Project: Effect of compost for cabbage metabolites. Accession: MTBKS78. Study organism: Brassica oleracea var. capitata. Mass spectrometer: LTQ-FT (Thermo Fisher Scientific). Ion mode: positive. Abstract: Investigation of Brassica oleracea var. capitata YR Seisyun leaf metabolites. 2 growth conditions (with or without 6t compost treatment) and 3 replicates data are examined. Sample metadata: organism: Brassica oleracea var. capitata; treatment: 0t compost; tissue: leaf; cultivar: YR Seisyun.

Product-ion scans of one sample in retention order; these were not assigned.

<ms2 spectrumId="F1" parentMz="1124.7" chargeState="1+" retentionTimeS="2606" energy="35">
<mz>994.6 995.6 1065.7 1066.7 1096.7 1105.6 1106.7</mz>
<intensity>65 71 862 999 48 184 260</intensity>
</ms2>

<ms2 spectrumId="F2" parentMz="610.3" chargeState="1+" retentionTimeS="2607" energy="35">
<mz>195.0 236.2 365.2 366.2 368.2 397.2 398.2 436.2 448.2 449.2 577.3 578.4</mz>
<intensity>143 68 120 67 92 999 283 151 992 292 213 125</intensity>
</ms2>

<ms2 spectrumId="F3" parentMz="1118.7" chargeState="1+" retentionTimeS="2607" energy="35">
<mz>359.2 447.4 525.1 602.5 610.4 736.8 738.4 795.6 833.3 875.5 892.1 910.9 920.5 962.5 971.2 987.9 1008.9 1075.6 1091.8</mz>
<intensity>127 210 404 218 52 189 106 291 235 90 149 70 57 179 87 218 97 49 999</intensity>
</ms2>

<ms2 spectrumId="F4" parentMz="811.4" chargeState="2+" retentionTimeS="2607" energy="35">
<mz>666.1 680.1 681.0 722.4 723.1 736.6 737.4 788.2 793.6 801.8 1065.5 1164.6 1165.7 1221.6 1222.6</mz>
<intensity>117 406 102 85 81 999 173 170 87 58 65 142 109 59 62</intensity>
</ms2>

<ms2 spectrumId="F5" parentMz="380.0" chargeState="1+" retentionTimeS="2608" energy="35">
<mz>311.9</mz>
<intensity>999</intensity>
</ms2>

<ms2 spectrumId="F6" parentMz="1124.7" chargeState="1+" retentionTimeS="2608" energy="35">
<mz>994.6 995.6 1038.8 1065.6 1066.6 1095.7 1105.7 1106.7</mz>
<intensity>53 72 43 642 999 42 144 267</intensity>
</ms2>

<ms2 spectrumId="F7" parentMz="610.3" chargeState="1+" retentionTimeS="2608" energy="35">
<mz>195.1 236.2 365.3 366.3 368.3 397.3 398.2 436.1 448.2 449.2 577.2 578.3</mz>
<intensity>124 62 123 43 95 957 268 145 999 245 250 83</intensity>
</ms2>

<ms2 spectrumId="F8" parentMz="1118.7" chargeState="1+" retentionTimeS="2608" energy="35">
<mz>524.4 776.4 828.8 913.9 956.3 962.3 988.3 1023.5 1033.6 1059.8 1091.5</mz>
<intensity>144 255 328 529 106 933 179 168 566 114 999</intensity>
</ms2>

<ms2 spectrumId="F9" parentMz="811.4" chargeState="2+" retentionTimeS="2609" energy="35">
<mz>666.1 679.9 680.6 722.7 728.0 736.6 737.5 788.2 789.0 793.7 801.8 994.5 1065.5 1066.4 1164.5 1165.5 1221.6 1222.6</mz>
<intensity>129 228 432 132 42 999 244 206 68 97 75 46 93 48 142 144 55 74</intensity>
</ms2>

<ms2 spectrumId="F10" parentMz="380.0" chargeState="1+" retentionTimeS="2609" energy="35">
<mz>311.9</mz>
<intensity>999</intensity>
</ms2>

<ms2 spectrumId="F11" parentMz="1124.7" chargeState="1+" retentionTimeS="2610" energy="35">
<mz>994.7 995.6 1065.7 1066.6 1105.7 1106.6</mz>
<intensity>55 65 593 999 115 235</intensity>
</ms2>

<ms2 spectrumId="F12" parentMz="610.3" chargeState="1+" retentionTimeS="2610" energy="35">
<mz>195.1 236.2 365.3 366.3 368.2 397.3 398.3 436.1 448.2 449.2 577.3 578.3</mz>
<intensity>147 89 116 47 120 999 260 160 944 224 231 101</intensity>
</ms2>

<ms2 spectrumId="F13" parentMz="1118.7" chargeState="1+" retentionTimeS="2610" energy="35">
<mz>358.2 364.3 453.1 576.6 736.6 756.4 763.3 886.5 892.2 896.9 906.7 938.2 948.8 956.6 958.4 1008.6 1019.3 1060.7 1075.7 1089.7 1091.5 1100.8</mz>
<intensity>244 337 251 150 175 380 191 248 295 355 368 591 232 406 145 950 118 167 999 178 658 595</intensity>
</ms2>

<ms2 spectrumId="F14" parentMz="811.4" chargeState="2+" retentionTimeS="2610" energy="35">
<mz>666.2 679.8 680.5 722.7 723.5 727.8 736.7 737.5 787.8 788.5 793.3 794.0 801.9 994.5 1065.5 1066.5 1164.5 1165.5 1166.5 1221.5 1222.6</mz>
<intensity>128 231 322 122 46 53 999 152 67 108 55 53 41 41 53 49 121 138 51 55 50</intensity>
</ms2>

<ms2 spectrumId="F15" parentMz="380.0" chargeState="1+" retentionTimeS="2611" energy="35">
<mz>311.9</mz>
<intensity>999</intensity>
</ms2>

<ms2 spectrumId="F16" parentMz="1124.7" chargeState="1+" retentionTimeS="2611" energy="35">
<mz>994.6 995.6 1065.6 1066.6 1096.8 1105.8 1106.7</mz>
<intensity>52 61 565 999 45 160 205</intensity>
</ms2>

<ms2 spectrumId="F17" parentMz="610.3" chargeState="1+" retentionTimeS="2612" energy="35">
<mz>195.1 236.2 365.2 366.3 368.2 397.2 398.3 436.1 448.2 449.2 577.3 578.3</mz>
<intensity>135 77 104 44 115 950 280 137 999 264 212 107</intensity>
</ms2>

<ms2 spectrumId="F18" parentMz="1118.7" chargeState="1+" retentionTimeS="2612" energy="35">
<mz>485.3 487.0 524.4 665.0 858.7 947.0 990.4 994.0 1032.7 1091.8 1100.9</mz>
<intensity>999 156 437 88 155 213 281 215 348 146 456</intensity>
</ms2>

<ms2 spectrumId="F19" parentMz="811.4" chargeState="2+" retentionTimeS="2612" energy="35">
<mz>666.6 680.1 681.0 722.7 736.6 737.4 788.1 793.2 794.0 801.7 994.4 1065.5 1066.5 1164.6 1165.5 1221.7 1222.6</mz>
<intensity>71 463 113 106 999 186 149 66 57 60 46 70 47 143 93 50 54</intensity>
</ms2>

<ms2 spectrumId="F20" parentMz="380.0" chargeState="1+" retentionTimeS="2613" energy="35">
<mz>311.9</mz>
<intensity>999</intensity>
</ms2>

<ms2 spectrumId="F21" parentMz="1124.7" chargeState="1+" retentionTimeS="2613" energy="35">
<mz>994.6 995.6 1065.7 1066.7 1095.7 1105.7 1106.7</mz>
<intensity>90 66 980 999 41 214 224</intensity>
</ms2>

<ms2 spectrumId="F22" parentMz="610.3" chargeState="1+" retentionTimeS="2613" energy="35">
<mz>195.1 236.3 365.3 366.3 368.2 397.3 398.3 436.2 448.2 449.3 577.3 578.4</mz>
<intensity>144 68 101 45 99 999 287 131 989 287 219 93</intensity>
</ms2>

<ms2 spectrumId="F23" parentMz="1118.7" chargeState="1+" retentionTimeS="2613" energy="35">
<mz>487.4 496.7 500.6 575.3 668.6 722.8 877.6 878.4 890.6 962.9 983.7 990.5 1006.9 1061.6 1075.7 1091.7 1100.9</mz>
<intensity>196 178 174 220 86 281 369 276 412 289 145 583 130 479 166 999 759</intensity>
</ms2>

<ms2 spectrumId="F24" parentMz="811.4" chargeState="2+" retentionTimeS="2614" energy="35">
<mz>666.3 679.8 680.5 722.8 736.7 737.6 788.5 793.2 794.0 801.7 1065.5 1066.5 1164.5 1165.6 1166.6 1221.6 1222.6</mz>
<intensity>131 176 369 110 999 234 141 51 60 42 43 55 104 132 41 65 69</intensity>
</ms2>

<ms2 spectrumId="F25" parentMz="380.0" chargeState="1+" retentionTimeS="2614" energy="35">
<mz>312.0</mz>
<intensity>999</intensity>
</ms2>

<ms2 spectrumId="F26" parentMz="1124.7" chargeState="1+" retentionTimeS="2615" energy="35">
<mz>994.6 995.7 1037.6 1038.7 1065.7 1066.6 1105.7 1106.7</mz>
<intensity>79 73 42 46 966 999 220 251</intensity>
</ms2>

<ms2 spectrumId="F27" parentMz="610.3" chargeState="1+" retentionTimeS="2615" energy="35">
<mz>195.2 236.2 365.2 366.2 368.2 397.2 398.3 436.1 448.2 449.3 577.3 578.3</mz>
<intensity>174 64 124 43 130 986 246 146 999 242 240 95</intensity>
</ms2>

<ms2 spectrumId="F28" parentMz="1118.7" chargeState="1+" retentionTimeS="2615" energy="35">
<mz>462.2 520.9 555.2 651.5 736.8 738.7 763.0 827.7 835.8 920.7 948.6 1031.5 1075.6 1091.6</mz>
<intensity>246 252 531 364 267 305 336 214 242 616 201 144 898 999</intensity>
</ms2>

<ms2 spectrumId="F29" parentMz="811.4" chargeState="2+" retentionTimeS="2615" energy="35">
<mz>666.1 679.8 680.5 722.6 727.7 736.6 737.5 787.8 788.5 793.3 801.8 994.6 1065.5 1066.5 1164.6 1165.6 1221.6 1222.5</mz>
<intensity>124 303 333 128 43 999 241 95 125 75 49 48 72 41 149 130 76 52</intensity>
</ms2>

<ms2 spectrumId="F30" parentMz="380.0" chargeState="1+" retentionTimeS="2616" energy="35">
<mz>311.9</mz>
<intensity>999</intensity>
</ms2>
